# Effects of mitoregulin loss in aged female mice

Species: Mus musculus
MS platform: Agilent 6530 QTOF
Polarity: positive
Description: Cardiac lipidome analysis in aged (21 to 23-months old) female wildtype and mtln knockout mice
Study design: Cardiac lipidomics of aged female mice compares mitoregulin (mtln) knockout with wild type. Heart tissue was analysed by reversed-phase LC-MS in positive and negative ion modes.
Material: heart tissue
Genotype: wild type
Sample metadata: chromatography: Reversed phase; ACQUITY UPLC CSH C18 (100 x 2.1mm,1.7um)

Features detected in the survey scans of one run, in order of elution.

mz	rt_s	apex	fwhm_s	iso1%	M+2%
549.406	285	2.1e3	9	-	-
514.483	285	2.3e4	4	44	10
674.929	285	2.2e3	8	50	-
293.320	285	1.9e3	3	-	-
679.562	286	1.0e4	5	46	-
338.341	286	6.9e3	9	27	-
783.573	286	3.0e3	5	58	-
555.509	286	2.7e3	5	-	-
458.420	287	1.6e4	5	35	8
340.286	287	1.5e4	5	49	-
388.342	287	1.3e4	5	28	-
472.438	287	1.0e4	4	38	8
409.274	287	5.3e3	4	34	-
416.374	287	3.4e3	6	35	-
408.382	287	3.3e3	6	33	-
763.608	287	2.8e3	4	-	-
259.190	287	2.5e3	4	-	-
430.371	287	2.4e3	5	-	-
698.341	288	1.2e4	4	42	16
434.320	288	1.0e4	6	57	-
867.629	288	6.8e3	5	50	18
768.420	288	5.2e3	5	43	-
782.439	288	5.0e3	3	46	-
703.297	288	2.1e3	4	49	-
449.321	288	2.2e3	7	-	-
324.327	289	7.5e3	5	24	-
665.547	290	4.3e3	5	41	-
354.337	290	4.1e3	5	29	-
368.425	290	2.8e3	6	34	-
427.282	290	2.0e3	21	-	-
593.403	291	4.4e3	4	38	-
588.446	291	4.3e3	4	37	-
331.161	291	3.2e3	24	-	-
754.974	291	1.9e3	5	90	-
728.495	292	4.1e3	5	70	16
261.134	292	3.9e3	27	-	-
398.327	292	3.0e3	4	-	-
726.595	292	2.9e3	4	-	-
570.447	292	2.6e3	5	59	-
767.614	293	1.7e4	5	49	14
